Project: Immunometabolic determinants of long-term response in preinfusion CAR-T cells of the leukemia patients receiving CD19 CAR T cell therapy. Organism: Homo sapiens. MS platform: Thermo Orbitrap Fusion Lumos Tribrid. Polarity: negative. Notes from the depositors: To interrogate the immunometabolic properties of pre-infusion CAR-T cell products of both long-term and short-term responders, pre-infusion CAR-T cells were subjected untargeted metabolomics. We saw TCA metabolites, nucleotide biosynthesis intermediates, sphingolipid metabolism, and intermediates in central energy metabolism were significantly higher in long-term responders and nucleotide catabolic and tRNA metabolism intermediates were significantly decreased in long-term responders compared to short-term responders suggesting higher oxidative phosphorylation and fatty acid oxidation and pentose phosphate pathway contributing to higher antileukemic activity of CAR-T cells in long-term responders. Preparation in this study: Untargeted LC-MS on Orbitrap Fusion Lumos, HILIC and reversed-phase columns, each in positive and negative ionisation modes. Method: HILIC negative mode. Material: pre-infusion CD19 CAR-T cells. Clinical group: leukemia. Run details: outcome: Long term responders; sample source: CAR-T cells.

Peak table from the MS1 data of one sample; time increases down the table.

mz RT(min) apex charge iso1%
241.0720 4.74 7.7e4 2 22
115.0400 4.75 2.5e5 - -
112.9992 4.78 2.9e5 - -
121.0295 4.78 2.4e5 - -
202.0456 4.78 3.9e4 - -
202.0896 4.79 1.9e5 - -
202.0612 4.79 1.0e5 - -
278.0004 4.81 3.9e4 - -
235.9535 4.82 1.5e5 - -
313.9309 4.82 6.9e4 - -
272.8830 4.82 5.2e4 - -
100.0040 4.83 1.5e5 - -
165.0750 4.83 5.9e4 - -
480.3096 4.83 5.2e4 - -
202.4733 4.84 4.5e4 - -
112.9992 4.86 2.7e5 - -
582.3776 4.86 4.4e4 - -
554.3461 4.90 1.3e5 1 23
202.0560 4.90 6.7e4 - -
202.0643 4.91 2.1e5 - -
302.0548 4.92 4.7e4 - -
398.1235 4.93 5.0e4 - -
268.9631 4.93 2.7e4 - -
112.9893 4.94 3.2e4 - -
202.0900 4.96 2.2e5 - -
202.0490 4.97 3.4e4 - -
115.0400 4.98 2.6e5 - -
202.4724 4.99 3.7e4 - -
202.0458 5.01 2.7e4 - -
452.2781 5.01 2.6e4 - -
100.0041 5.02 1.8e5 - -
336.8985 5.03 1.1e5 1 24
202.0594 5.03 9.5e4 - -
258.9208 5.03 4.8e4 - -
243.8992 5.04 7.1e4 - -
232.9793 5.04 5.0e4 - -
258.9576 5.04 3.5e4 - -
335.9019 5.04 3.4e4 - -
245.8947 5.04 3.3e4 - -
288.8986 5.04 3.0e4 - -
195.8554 5.05 1.5e5 - -
156.9908 5.06 6.0e4 - -
197.8526 5.07 1.9e5 - -
314.9280 5.07 7.2e4 1 23
300.9680 5.07 6.9e4 - -
316.9816 5.07 4.3e4 - -
257.9605 5.07 4.2e4 - -
254.9609 5.08 5.6e4 - -
201.0260 5.08 5.2e4 - -
197.0934 5.08 4.7e4 - -
201.8485 5.08 4.1e4 - -
178.9837 5.08 2.7e4 - -
196.9946 5.09 3.0e5 - -
87.0088 5.09 2.5e5 - -
292.8913 5.09 2.2e5 - -
154.9474 5.09 2.1e5 - -
91.0302 5.09 1.3e5 - -
310.9020 5.09 1.2e5 - -
233.9241 5.09 1.0e5 - -
292.9457 5.09 8.7e4 - -
173.9575 5.09 8.3e4 - -
334.9384 5.09 7.3e4 - -
234.9214 5.09 7.2e4 - -
174.9546 5.09 6.4e4 - -
221.0306 5.09 5.7e4 - -
370.8686 5.09 5.7e4 - -
294.8883 5.09 3.2e4 - -
146.9660 5.10 2.3e5 - -
199.8504 5.10 9.5e4 - -
276.9315 5.10 5.7e4 - -
293.8909 5.10 4.2e4 - -
280.9972 5.10 4.0e4 - -
268.9421 5.10 3.1e4 - -
374.8947 5.10 3.0e4 - -
338.9640 5.10 2.7e4 - -
270.9258 5.10 2.6e4 - -
166.1324 5.11 1.3e5 - -
214.8797 5.11 8.9e4 - -
232.9752 5.11 8.5e4 1 19
202.1087 5.11 3.8e4 - -
187.8611 5.11 2.3e5 - -
194.9061 5.11 2.2e5 - -
189.8580 5.11 1.5e5 - -
170.9968 5.11 9.9e4 - -
216.8803 5.11 5.9e4 - -
202.0528 5.11 5.6e4 - -
236.9528 5.11 5.3e4 - -
225.9266 5.11 3.6e4 - -
218.8765 5.11 3.4e4 - -
213.8796 5.12 2.5e5 - -
315.8332 5.12 1.7e5 - -
317.8302 5.12 1.2e5 - -
215.8767 5.12 9.7e4 - -
177.9032 5.12 9.7e4 - -
184.9380 5.12 6.2e4 - -
169.8340 5.12 5.8e4 - -
330.9191 5.12 5.4e4 - -
121.9440 5.12 5.3e4 - -
238.9126 5.12 4.2e4 - -
192.9587 5.12 4.1e4 - -
309.1011 5.12 3.7e4 - -
198.9083 5.12 3.7e4 - -
303.0504 5.12 2.8e4 - -
219.8453 5.13 3.1e5 - -
261.8922 5.13 2.9e5 - -
221.8422 5.13 1.9e5 - -
263.8892 5.13 1.8e5 - -
256.8219 5.13 1.5e5 - -
258.8188 5.13 1.4e5 - -
253.8267 5.13 1.3e5 - -
119.9470 5.13 1.3e5 - -
232.8536 5.13 9.6e4 - -
297.8690 5.13 8.8e4 - -
261.8131 5.13 8.8e4 - -
299.8660 5.13 8.0e4 - -
171.8886 5.13 8.0e4 - -
234.8507 5.13 6.3e4 - -
196.8771 5.13 6.1e4 - -
173.8856 5.13 5.5e4 - -
260.8160 5.13 4.8e4 - -
202.1057 5.13 4.1e4 - -
125.9000 5.13 3.5e4 - -
223.8393 5.13 3.3e4 - -
265.8863 5.13 2.7e4 - -
202.0931 5.14 1.7e5 - -
198.9547 5.14 1.4e5 - -
202.0611 5.14 1.3e5 - -
209.9488 5.14 1.3e5 - -
191.8582 5.14 8.7e4 - -
189.8616 5.14 7.8e4 - -
252.9415 5.14 7.6e4 - -
166.0179 5.14 7.3e4 - -
202.4752 5.14 6.6e4 3 41
167.8365 5.14 4.1e4 - -
266.9241 5.14 4.0e4 - -
176.8259 5.14 4.0e4 - -
186.9335 5.14 4.0e4 - -
278.9748 5.14 3.8e4 - -
173.9678 5.14 3.7e4 - -
201.3522 5.14 3.3e4 - -
328.0624 5.14 3.2e4 - -
241.0012 5.14 3.2e4 - -
254.9386 5.14 3.1e4 - -
222.9907 5.14 3.0e4 - -
156.8658 5.14 3.0e4 - -
217.0115 5.14 3.0e4 - -
152.8837 5.14 2.9e4 - -
155.8657 5.15 2.7e5 - -
202.0643 5.15 2.5e5 - -
201.8029 5.15 2.2e5 - -
275.0357 5.15 2.1e5 - -
88.0040 5.15 2.1e5 - -
260.0708 5.15 1.7e5 1 14
172.8424 5.15 1.6e5 - -
174.8395 5.15 1.3e5 - -
371.1045 5.15 1.2e5 - -
174.9642 5.15 1.1e5 - -
157.0367 5.15 9.9e4 - -
193.8155 5.15 9.9e4 - -
191.0198 5.15 9.2e4 - -
161.8424 5.15 8.2e4 - -
108.9020 5.15 8.2e4 - -
276.9778 5.15 8.0e4 - -
182.9300 5.15 8.0e4 - -
150.0422 5.15 7.7e4 - -
277.0328 5.15 6.9e4 - -
168.9142 5.15 6.7e4 - -
213.0170 5.15 6.7e4 - -
159.8452 5.15 6.4e4 - -
168.8323 5.15 6.0e4 - -
292.0608 5.15 5.9e4 - -
170.0238 5.15 5.8e4 - -
215.8606 5.15 5.6e4 - -
373.1016 5.15 5.4e4 - -
176.8366 5.15 5.1e4 - -
398.1043 5.15 5.1e4 - -
342.0781 5.15 4.9e4 - -
154.8688 5.15 4.6e4 - -
157.8629 5.15 4.6e4 - -
165.8373 5.15 4.5e4 - -
265.0374 5.15 4.3e4 - -
151.0262 5.15 4.2e4 - -
469.1413 5.15 4.1e4 - -
321.0646 5.15 4.1e4 - -
196.8115 5.15 4.0e4 - -
176.9612 5.15 4.0e4 - -
442.1420 5.15 4.0e4 - -
184.9274 5.15 3.9e4 - -
300.0674 5.15 3.9e4 - -
193.8543 5.15 3.9e4 - -
335.0805 5.15 3.9e4 - -
242.8797 5.15 3.8e4 - -
231.0875 5.15 3.7e4 - -
204.8246 5.15 3.0e4 - -
129.9945 5.15 3.0e4 - -
196.8875 5.15 2.9e4 - -
130.8893 5.15 2.7e4 - -
144.8697 5.16 2.4e5 - -
146.8668 5.16 2.1e5 - -
166.8356 5.16 1.8e5 - -
